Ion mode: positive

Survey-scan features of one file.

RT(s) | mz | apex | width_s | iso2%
42 | 640.893 | 5.3e2 | 4 | -
42 | 669.849 | 3.9e2 | 3 | -
42 | 413.888 | 2.8e2 | 4 | -
42 | 128.024 | 2.3e2 | 5 | -
42 | 184.965 | 1.8e2 | 4 | -
42 | 202.980 | 1.7e2 | 4 | -
43 | 223.992 | 6.5e2 | 4 | -
43 | 200.978 | 4.5e2 | 4 | -
43 | 638.893 | 4.4e2 | 4 | -
43 | 213.922 | 4.2e2 | 4 | -
43 | 639.891 | 4.0e2 | 4 | -
43 | 112.009 | 3.9e2 | 5 | -
43 | 641.882 | 3.6e2 | 4 | -
43 | 671.844 | 3.3e2 | 4 | -
43 | 642.885 | 3.0e2 | 2 | -
43 | 670.851 | 3.0e2 | 4 | -
43 | 672.839 | 2.4e2 | 3 | -
43 | 225.995 | 2.3e2 | 3 | -
43 | 114.990 | 2.2e2 | 4 | -
43 | 183.968 | 2.0e2 | 4 | -
43 | 383.937 | 1.9e2 | 3 | -
43 | 268.954 | 1.8e2 | 3 | -
43 | 201.981 | 1.7e2 | 3 | -
43 | 151.040 | 1.6e2 | 5 | -
43 | 415.885 | 1.6e2 | 4 | -
43 | 214.924 | 1.2e2 | 3 | -
43 | 182.967 | 5.3e2 | 5 | -
43 | 140.965 | 3.9e2 | 5 | -
43 | 254.947 | 3.7e2 | 4 | -
43 | 111.012 | 3.7e2 | 4 | -
43 | 184.968 | 2.1e2 | 4 | -
43 | 673.846 | 1.8e2 | 3 | -
43 | 112.971 | 1.5e2 | 5 | -
47 | 542.736 | 1.1e3 | 3 | -
47 | 458.774 | 8.7e2 | 3 | -
47 | 460.775 | 4.1e2 | 3 | -
47 | 526.765 | 3.8e2 | 3 | -
47 | 274.881 | 3.0e2 | 3 | -
47 | 528.759 | 1.7e2 | 3 | -
47 | 124.927 | 2.6e2 | 3 | -
47 | 968.518 | 1.5e2 | 2 | -
47 | 374.813 | 1.5e2 | 3 | -
48 | 290.850 | 3.9e3 | 4 | -
48 | 206.885 | 2.3e3 | 3 | -
48 | 122.925 | 1.4e3 | 4 | -
48 | 292.852 | 1.3e3 | 3 | -
48 | 208.891 | 6.7e2 | 3 | -
48 | 716.625 | 4.2e2 | 2 | -
48 | 634.659 | 3.3e2 | 3 | -
48 | 616.680 | 2.1e2 | 2 | -
48 | 291.859 | 1.9e2 | 3 | -
48 | 294.851 | 1.7e2 | 3 | -
48 | 214.852 | 2.1e2 | 4 | -
50 | 185.038 | 1.3e3 | 2 | -
50 | 175.125 | 2.7e2 | 2 | -
50 | 105.114 | 1.4e2 | 3 | -
50 | 184.080 | 1.8e2 | 3 | -
51 | 258.117 | 1.8e2 | 3 | -
51 | 148.060 | 9.1e2 | 3 | -
51 | 130.048 | 7.4e2 | 3 | -
51 | 104.070 | 2.8e2 | 2 | -
51 | 102.056 | 2.4e2 | 3 | -
52 | 147.080 | 5.9e2 | 4 | -
52 | 215.025 | 2.8e2 | 2 | -
53 | 219.032 | 2.7e2 | 3 | -
53 | 455.119 | 1.4e3 | 2 | -
54 | 293.069 | 7.2e2 | 3 | -
54 | 138.057 | 4.6e2 | 3 | -
55 | 148.065 | 5.5e2 | 5 | -
55 | 276.126 | 5.6e2 | 3 | -
55 | 490.185 | 5.6e2 | 4 | -
55 | 335.070 | 5.0e2 | 2 | -
55 | 343.131 | 3.9e2 | 3 | -
55 | 705.198 | 3.5e2 | 2 | -
55 | 505.182 | 2.2e2 | 2 | -
55 | 503.212 | 2.0e2 | 4 | -
55 | 161.097 | 1.8e2 | 4 | -
56 | 543.138 | 1.4e3 | 3 | -
56 | 325.117 | 7.7e2 | 2 | -
56 | 127.042 | 3.3e2 | 4 | -
56 | 489.198 | 2.6e2 | 5 | -
56 | 348.074 | 2.5e2 | 4 | -
56 | 145.055 | 2.3e2 | 3 | -
56 | 123.057 | 2.1e2 | 2 | -
56 | 152.062 | 1.2e2 | 3 | -
56 | 365.109 | 5.0e2 | 6 | -
56 | 1407.429 | 1.9e2 | 2 | -
57 | 381.062 | 4.6e3 | 3 | -
57 | 382.087 | 1.2e3 | 6 | -
57 | 383.085 | 9.0e2 | 6 | -
57 | 723.208 | 8.0e2 | 3 | -
57 | 1065.339 | 3.2e2 | 3 | -
57 | 263.022 | 7.1e2 | 15 | -
57 | 460.209 | 4.2e2 | 2 | -
57 | 118.088 | 2.7e2 | 3 | -
58 | 277.039 | 2.7e2 | 5 | -
58 | 517.016 | 2.6e2 | 3 | -
58 | 859.140 | 2.0e2 | 2 | -
59 | 242.996 | 7.4e2 | 4 | -
59 | 280.952 | 1.2e2 | 3 | -
78 | 152.062 | 1.3e2 | 2 | -
79 | 484.120 | 2.2e2 | 4 | -
79 | 118.089 | 1.9e2 | 3 | -
80 | 161.098 | 1.5e2 | 2 | -
85 | 133.036 | 1.2e2 | 5 | -
86 | 150.062 | 1.7e2 | 6 | -
89 | 242.996 | 3.0e2 | 5 | -
89 | 169.019 | 3.0e2 | 4 | -
89 | 113.029 | 1.3e2 | 3 | -
90 | 438.990 | 1.9e2 | 4 | -
91 | 393.991 | 3.1e2 | 5 | -
91 | 129.021 | 3.1e2 | 5 | -
91 | 139.008 | 2.6e2 | 5 | -
91 | 437.980 | 2.5e2 | 4 | -
92 | 337.095 | 4.4e2 | 4 | -
108 | 322.090 | 5.6e2 | 3 | -
108 | 643.179 | 4.8e2 | 3 | -
108 | 322.595 | 1.6e2 | 3 | -
108 | 130.054 | 1.5e2 | 4 | -
110 | 332.141 | 2.5e2 | 3 | -
110 | 113.035 | 3.0e2 | 4 | -
112 | 182.083 | 7.5e2 | 4 | -
112 | 165.058 | 5.0e2 | 4 | -
112 | 136.077 | 2.9e2 | 4 | -
113 | 307.087 | 3.6e2 | 4 | -
113 | 613.167 | 3.6e2 | 3 | -
113 | 101.024 | 2.0e2 | 5 | -
116 | 132.103 | 4.0e2 | 4 | -
117 | 348.076 | 6.0e2 | 4 | -
117 | 132.105 | 4.1e2 | 5 | -
118 | 136.061 | 9.0e2 | 2 | -
118 | 269.115 | 8.6e2 | 3 | -
122 | 132.101 | 6.6e2 | 4 | -
122 | 152.061 | 2.7e2 | 3 | -
122 | 284.107 | 1.4e2 | 3 | -
129 | 229.160 | 1.3e2 | 3 | -
145 | 305.130 | 1.2e2 | 4 | -
152 | 166.083 | 1.1e3 | 3 | -
152 | 120.078 | 8.7e2 | 2 | -
152 | 121.088 | 1.6e2 | 3 | -
155 | 434.167 | 1.6e2 | 4 | -
158 | 384.122 | 2.3e2 | 2 | -
159 | 281.156 | 1.5e2 | 2 | -
162 | 220.124 | 5.2e2 | 3 | -
163 | 219.142 | 2.5e2 | 3 | -
170 | 203.147 | 1.7e2 | 3 | -
175 | 474.180 | 7.2e2 | 4 | -
185 | 235.150 | 2.4e2 | 3 | -
187 | 448.199 | 9.9e2 | 3 | -
191 | 205.104 | 3.9e2 | 4 | -
191 | 188.072 | 8.5e2 | 5 | -
193 | 307.176 | 2.2e2 | 4 | -
195 | 561.248 | 3.7e2 | 3 | -
197 | 338.099 | 1.9e2 | 5 | -
210 | 611.174 | 1.8e2 | 3 | -
213 | 438.193 | 2.1e2 | 3 | -
216 | 582.161 | 3.2e3 | 4 | -
216 | 1161.321 | 6.1e2 | 3 | -
216 | 563.150 | 2.9e2 | 3 | -
216 | 613.152 | 1.7e2 | 4 | -
216 | 580.149 | 2.7e2 | 3 | -
216 | 1742.379 | 1.5e2 | 2 | -
216 | 1163.329 | 1.2e2 | 3 | -
217 | 579.149 | 1.8e2 | 5 | -
217 | 438.197 | 2.7e2 | 4 | -
218 | 436.183 | 3.6e2 | 11 | -
219 | 177.061 | 1.4e2 | 4 | -
222 | 773.224 | 1.3e2 | 2 | -
222 | 583.175 | 1.5e2 | 3 | -
223 | 581.158 | 1.8e3 | 3 | -
227 | 603.150 | 1.2e2 | 3 | -
227 | 582.161 | 5.1e3 | 7 | 4
227 | 1161.319 | 6.2e2 | 5 | -
227 | 1741.371 | 5.9e2 | 3 | -
227 | 1214.223 | 1.7e2 | 6 | -
228 | 563.146 | 4.2e2 | 6 | -
228 | 580.152 | 4.1e2 | 7 | -
228 | 579.143 | 3.8e2 | 6 | -
229 | 406.174 | 1.9e2 | 12 | -
230 | 1215.235 | 1.4e2 | 3 | -
231 | 245.195 | 2.6e2 | 4 | -
232 | 1145.319 | 2.6e2 | 3 | -
233 | 566.167 | 2.9e3 | 3 | -
233 | 547.152 | 3.5e2 | 3 | -
235 | 612.174 | 5.8e3 | 4 | -
235 | 1221.343 | 5.1e2 | 3 | 24
235 | 1831.370 | 2.2e2 | 3 | -
235 | 449.115 | 7.0e2 | 3 | -
235 | 610.163 | 4.4e2 | 4 | -
235 | 609.159 | 2.7e2 | 3 | -
236 | 643.165 | 2.2e2 | 5 | -
236 | 664.081 | 1.9e2 | 4 | -
236 | 665.096 | 1.6e2 | 4 | -
238 | 727.225 | 3.4e2 | 3 | -
238 | 757.241 | 1.5e2 | 3 | -
238 | 728.239 | 1.2e2 | 4 | -
238 | 565.164 | 1.4e3 | 3 | -
239 | 595.175 | 3.8e2 | 4 | -
241 | 652.825 | 2.1e2 | 4 | -
241 | 653.318 | 1.4e2 | 3 | -
242 | 245.193 | 2.2e2 | 3 | -
243 | 1182.245 | 1.7e2 | 3 | -
243 | 587.145 | 1.4e2 | 7 | -
243 | 1693.407 | 6.1e2 | 3 | -
243 | 1129.330 | 5.3e2 | 3 | -
244 | 565.116 | 9.3e3 | 2 | -
244 | 566.164 | 5.5e3 | 5 | 4
244 | 547.152 | 7.7e2 | 4 | -
244 | 1695.422 | 2.8e2 | 3 | -
245 | 956.163 | 1.5e2 | 3 | -
247 | 450.118 | 1.2e3 | 3 | -
247 | 448.108 | 2.1e2 | 2 | -
249 | 773.209 | 2.6e3 | 3 | -
249 | 547.152 | 5.5e2 | 4 | -
249 | 1129.335 | 2.3e2 | 3 | -
249 | 625.154 | 1.5e2 | 2 | -
250 | 568.164 | 1.9e2 | 5 | -
250 | 1693.404 | 1.2e2 | 4 | -
254 | 236.188 | 5.9e2 | 4 | -
257 | 596.179 | 5.6e3 | 4 | -
257 | 433.121 | 8.2e2 | 4 | -
257 | 648.093 | 2.8e2 | 3 | -
257 | 1242.262 | 2.6e2 | 3 | 46
259 | 480.229 | 1.0e3 | 3 | -
261 | 815.244 | 7.1e2 | 3 | -
261 | 579.183 | 6.5e2 | 3 | -
261 | 785.228 | 1.6e2 | 3 | -
263 | 757.215 | 5.4e3 | 3 | 9
263 | 179.076 | 3.0e2 | 2 | -
263 | 105.035 | 1.4e2 | 3 | -
264 | 482.246 | 7.8e2 | 3 | -
265 | 787.220 | 9.9e3 | 3 | 9
265 | 626.191 | 5.9e3 | 4 | -
265 | 463.130 | 4.5e2 | 3 | -
265 | 1302.268 | 1.3e2 | 4 | -
265 | 679.106 | 1.6e2 | 5 | -
265 | 647.169 | 1.4e2 | 4 | -
266 | 678.103 | 2.0e2 | 4 | -
266 | 535.153 | 1.3e3 | 3 | -
266 | 480.231 | 8.5e2 | 3 | -
269 | 482.246 | 5.4e2 | 4 | -
270 | 801.240 | 1.8e2 | 3 | -
271 | 653.149 | 5.2e2 | 3 | -
271 | 609.153 | 4.1e2 | 4 | -
271 | 565.171 | 1.2e2 | 3 | -
271 | 683.157 | 3.6e3 | 3 | 9
271 | 715.152 | 3.1e2 | 3 | -
271 | 682.150 | 2.6e2 | 3 | -
272 | 596.177 | 2.4e2 | 4 | -
273 | 433.120 | 1.1e3 | 4 | -
273 | 434.131 | 2.7e2 | 3 | -
274 | 757.214 | 3.6e3 | 3 | -
275 | 787.226 | 3.1e3 | 3 | 14
275 | 579.181 | 5.6e2 | 4 | -
277 | 581.164 | 4.4e2 | 3 | -
277 | 347.175 | 3.1e2 | 4 | -
278 | 639.167 | 1.9e3 | 3 | 9
278 | 339.080 | 3.6e2 | 4 | -
278 | 163.138 | 1.6e2 | 4 | -
279 | 669.175 | 6.2e3 | 3 | 9
279 | 593.158 | 2.6e2 | 4 | -
279 | 757.220 | 3.5e2 | 3 | -
279 | 593.167 | 2.8e2 | 4 | -
279 | 503.200 | 2.7e2 | 3 | -
279 | 1338.357 | 1.8e2 | 3 | -
280 | 701.163 | 1.3e2 | 5 | -
283 | 463.129 | 1.3e3 | 3 | -
284 | 450.118 | 9.3e2 | 3 | -
285 | 339.085 | 1.6e2 | 2 | -
286 | 479.125 | 9.5e2 | 3 | -
286 | 321.067 | 2.6e2 | 4 | -
286 | 577.167 | 1.3e2 | 14 | -
288 | 595.186 | 1.4e2 | 8 | -
291 | 802.244 | 6.6e3 | 3 | -
291 | 855.162 | 1.7e2 | 3 | -
291 | 741.217 | 2.9e3 | 3 | 11
291 | 177.061 | 1.2e2 | 4 | -
292 | 772.233 | 6.1e3 | 4 | 6
293 | 793.209 | 1.5e2 | 4 | -
293 | 825.142 | 1.5e2 | 3 | -
294 | 655.203 | 6.7e2 | 3 | -
294 | 509.140 | 1.3e2 | 3 | -
295 | 347.085 | 2.5e2 | 3 | -
297 | 579.180 | 5.7e2 | 3 | -
302 | 639.201 | 2.8e3 | 3 | 8
303 | 609.194 | 1.1e3 | 3 | -
305 | 577.164 | 1.2e3 | 3 | 9
306 | 447.193 | 2.5e2 | 3 | -
306 | 625.188 | 7.9e2 | 3 | -
307 | 741.215 | 3.9e2 | 5 | -
307 | 595.172 | 3.5e2 | 4 | -
308 | 595.181 | 3.8e2 | 3 | -
308 | 317.041 | 1.7e2 | 5 | -
308 | 191.152 | 1.2e2 | 3 | -
308 | 317.037 | 1.8e2 | 5 | -
309 | 801.239 | 4.1e2 | 3 | -
310 | 771.233 | 6.4e2 | 4 | 12
310 | 639.206 | 1.3e2 | 3 | -
311 | 799.187 | 1.4e2 | 4 | -
312 | 433.120 | 5.9e2 | 4 | -
314 | 353.092 | 5.2e2 | 3 | -
316 | 859.212 | 1.4e3 | 3 | 13
317 | 1039.201 | 1.2e2 | 3 | -
317 | 494.137 | 2.4e3 | 4 | -
317 | 495.150 | 6.3e2 | 3 | -
318 | 493.115 | 6.3e3 | 2 | -
318 | 985.287 | 3.1e3 | 3 | 16
318 | 214.183 | 9.2e2 | 4 | -
318 | 331.088 | 1.9e2 | 3 | -
318 | 492.138 | 2.2e2 | 5 | -
319 | 955.276 | 4.3e2 | 3 | -
319 | 463.127 | 2.3e3 | 3 | 6
320 | 845.230 | 5.7e2 | 3 | -
321 | 815.218 | 1.8e2 | 4 | -
325 | 520.245 | 1.3e2 | 9 | -
328 | 659.210 | 2.9e2 | 3 | -
328 | 491.125 | 1.3e2 | 3 | -
330 | 831.250 | 2.9e2 | 3 | -
331 | 493.142 | 5.9e2 | 4 | -
331 | 719.235 | 4.8e2 | 3 | -
331 | 515.165 | 1.6e2 | 3 | -
332 | 689.220 | 1.7e3 | 4 | 12
333 | 801.242 | 2.3e2 | 3 | -
337 | 659.210 | 5.0e2 | 4 | -
339 | 719.227 | 1.7e2 | 2 | -
340 | 801.239 | 4.1e2 | 4 | 19
342 | 741.226 | 1.2e2 | 4 | -
343 | 689.221 | 1.9e3 | 4 | 10
344 | 158.968 | 1.3e2 | 41 | -
345 | 771.232 | 2.3e2 | 3 | -
367 | 689.226 | 1.2e2 | 5 | -
371 | 342.321 | 1.5e2 | 3 | -
377 | 287.063 | 1.8e2 | 4 | -
390 | 158.968 | 1.6e2 | 52 | -
424 | 331.086 | 8.4e2 | 6 | -
424 | 332.094 | 1.7e2 | 3 | -
425 | 527.160 | 4.4e2 | 5 | -
428 | 351.219 | 1.0e3 | 7 | -
428 | 710.384 | 7.5e2 | 5 | 27
428 | 195.144 | 3.2e2 | 6 | -
428 | 713.388 | 2.3e2 | 4 | -
429 | 275.204 | 1.0e3 | 7 | -
429 | 293.216 | 7.0e2 | 7 | -
429 | 364.140 | 2.8e2 | 7 | -
429 | 276.213 | 2.5e2 | 6 | -
429 | 383.158 | 1.6e2 | 7 | -
429 | 679.452 | 1.5e2 | 5 | -
430 | 149.137 | 1.3e2 | 6 | -
437 | 527.162 | 2.9e2 | 4 | -
450 | 165.132 | 1.2e2 | 7 | -
453 | 295.233 | 6.7e2 | 8 | -
453 | 266.066 | 1.4e2 | 3 | -
453 | 366.158 | 1.3e2 | 7 | -
454 | 353.235 | 1.0e3 | 8 | -
454 | 714.413 | 7.6e2 | 5 | 23
454 | 195.144 | 4.5e2 | 8 | -
454 | 277.222 | 4.5e2 | 8 | -
454 | 717.429 | 2.8e2 | 5 | 37
454 | 307.095 | 1.8e2 | 6 | -
454 | 149.138 | 1.7e2 | 8 | -
454 | 683.486 | 1.6e2 | 3 | -
454 | 612.308 | 1.3e2 | 3 | -
454 | 213.156 | 1.2e2 | 7 | -
454 | 717.419 | 2.6e2 | 7 | 41
454 | 385.174 | 1.4e2 | 4 | -
459 | 598.328 | 3.1e2 | 3 | -
460 | 197.159 | 1.4e2 | 7 | -
461 | 482.244 | 2.5e2 | 7 | 15
461 | 238.074 | 1.4e2 | 6 | -
462 | 279.101 | 1.4e2 | 7 | -
463 | 238.070 | 1.3e2 | 5 | -
474 | 111.022 | 1.3e2 | 51 | -
474 | 549.313 | 2.7e2 | 3 | -
477 | 549.320 | 2.1e2 | 6 | -
480 | 158.968 | 1.7e2 | 68 | -
488 | 158.967 | 1.7e2 | 11 | -
499 | 158.966 | 1.6e2 | 5 | -
508 | 158.968 | 1.8e2 | 23 | -
525 | 158.966 | 1.7e2 | 3 | -
542 | 387.184 | 1.0e3 | 17 | 5
542 | 409.168 | 3.4e2 | 16 | -
542 | 404.217 | 1.7e2 | 4 | -
542 | 432.246 | 1.8e2 | 4 | -
543 | 418.233 | 2.7e2 | 5 | -
543 | 105.072 | 1.3e2 | 16 | -
611 | 497.319 | 2.1e2 | 15 | -
611 | 367.155 | 1.3e2 | 9 | -
612 | 694.413 | 3.8e2 | 15 | -
612 | 659.375 | 2.0e2 | 23 | -
612 | 354.281 | 1.4e2 | 11 | -
612 | 700.371 | 2.0e2 | 8 | -
613 | 731.303 | 1.4e2 | 16 | -
617 | 158.969 | 1.2e2 | 10 | -
627 | 699.369 | 9.7e2 | 8 | 11
627 | 354.280 | 1.9e2 | 11 | -
627 | 520.296 | 1.8e2 | 5 | -
628 | 694.413 | 5.4e2 | 9 | 14
628 | 261.228 | 1.5e2 | 4 | -
629 | 353.273 | 7.4e2 | 6 | -
629 | 730.299 | 3.3e2 | 11 | 22
